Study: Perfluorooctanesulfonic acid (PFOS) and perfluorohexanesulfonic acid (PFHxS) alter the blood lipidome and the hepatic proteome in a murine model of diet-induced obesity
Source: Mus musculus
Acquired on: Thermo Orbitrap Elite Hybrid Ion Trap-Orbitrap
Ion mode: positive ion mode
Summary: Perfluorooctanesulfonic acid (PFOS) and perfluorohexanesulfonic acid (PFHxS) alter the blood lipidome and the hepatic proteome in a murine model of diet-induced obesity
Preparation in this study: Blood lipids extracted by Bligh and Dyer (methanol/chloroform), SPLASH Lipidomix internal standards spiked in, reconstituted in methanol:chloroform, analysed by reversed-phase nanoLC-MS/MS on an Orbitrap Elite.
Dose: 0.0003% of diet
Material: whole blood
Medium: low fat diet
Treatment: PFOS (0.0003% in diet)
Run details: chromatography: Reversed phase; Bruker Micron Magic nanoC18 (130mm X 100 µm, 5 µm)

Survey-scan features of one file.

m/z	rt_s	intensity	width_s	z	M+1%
627.870	2103	2.4e3	35	-	-
399.271	2103	2.4e3	73	-	-
455.313	2103	2.1e3	165	-	-
367.245	2103	2.0e3	102	-	-
619.358	2103	1.9e3	31	-	-
565.281	2103	1.7e3	104	-	-
375.201	2103	1.5e3	38	-	-
598.487	2103	1.4e3	67	-	-
405.261	2107	7.8e3	80	1	21
693.911	2107	3.4e3	35	2	65
393.210	2107	3.3e3	133	-	-
671.897	2107	3.0e3	35	-	-
737.937	2107	1.9e3	22	2	95
685.396	2107	1.9e3	26	-	-
696.389	2107	1.8e3	23	-	-
759.949	2107	1.6e3	16	-	-
655.379	2107	1.5e3	17	-	-
474.039	2107	1.2e3	50	-	-
691.495	2107	1.1e3	47	-	-
747.448	2111	3.4e3	114	-	-
434.222	2111	3.1e3	36	-	-
515.390	2111	3.0e3	226	-	-
437.235	2111	2.9e3	110	-	-
603.442	2111	2.4e3	147	-	-
647.468	2111	1.9e3	113	-	-
564.107	2111	1.6e3	54	-	-
576.104	2111	1.6e3	64	-	-
564.125	2111	1.5e3	50	-	-
689.438	2111	1.5e3	23	-	-
479.261	2111	1.4e3	31	-	-
501.318	2111	1.3e3	62	-	-
831.549	2111	1.2e3	133	-	-
809.570	2111	1.1e3	26	-	-
398.066	2114	4.3e3	12	-	-
791.474	2114	3.1e3	114	1	43
559.416	2114	2.8e3	217	-	-
379.121	2114	2.6e3	103	-	-
391.246	2114	2.4e3	150	-	-
396.098	2114	1.5e3	16	-	-
387.088	2114	1.4e3	29	-	-
448.099	2114	1.3e3	62	-	-
449.251	2114	1.1e3	35	-	-
363.214	2117	4.8e3	134	-	-
362.913	2117	4.0e3	133	-	-
487.302	2117	1.9e3	163	-	-
724.952	2117	1.6e3	59	-	-
451.186	2117	1.5e3	20	-	-
367.263	2117	1.5e3	81	-	-
550.312	2117	1.5e3	23	-	-
369.279	2117	1.4e3	35	-	-
492.807	2117	1.3e3	38	-	-
403.283	2117	1.2e3	97	-	-
663.426	2117	1.2e3	46	-	-
560.331	2117	1.1e3	32	-	-
533.097	2120	2.7e4	12	1	26
551.106	2120	5.7e3	16	-	-
573.088	2120	4.1e3	16	-	-
350.144	2120	2.7e3	77	-	-
746.523	2120	1.5e3	59	-	-
659.396	2123	2.8e3	143	1	41
621.416	2123	2.3e3	16	-	-
835.500	2123	1.9e3	137	-	-
522.354	2123	1.5e3	187	-	-
677.915	2126	2.9e3	147	-	-
420.992	2126	1.7e3	182	-	-
636.899	2126	1.3e3	38	-	-
852.247	2126	1.2e3	32	-	-
384.098	2130	9.3e3	15	-	-
467.162	2130	1.8e3	27	-	-
353.194	2130	1.6e3	45	-	-
675.437	2130	1.5e3	26	-	-
580.104	2130	1.4e3	36	-	-
493.048	2130	1.2e3	14	-	-
379.245	2130	1.1e3	30	-	-
560.420	2130	9.8e2	21	-	-
359.101	2134	1.0e4	13	-	-
529.137	2134	2.5e3	127	-	-
395.167	2134	1.9e3	152	-	-
722.444	2134	1.4e3	26	-	-
577.102	2134	1.2e3	52	-	-
497.343	2134	1.1e3	32	-	-
361.234	2138	1.3e4	153	1	17
636.128	2138	4.1e3	100	-	-
473.272	2138	1.9e3	159	-	-
538.149	2138	1.7e3	92	-	-
645.413	2138	1.3e3	21	-	-
406.350	2138	1.3e3	43	-	-
371.240	2138	1.1e3	19	-	-
628.192	2141	1.3e4	104	1	48
532.112	2141	5.2e3	11	1	39
401.341	2141	1.9e3	104	-	-
443.112	2141	1.9e3	11	-	-
595.135	2141	1.8e3	120	-	-
777.230	2141	1.3e3	23	-	-
620.435	2141	1.2e3	15	-	-
719.965	2141	1.1e3	29	-	-
856.204	2141	1.1e3	23	-	-
547.075	2141	9.8e2	40	-	-
359.050	2143	2.4e3	15	-	-
393.138	2143	1.4e3	18	-	-
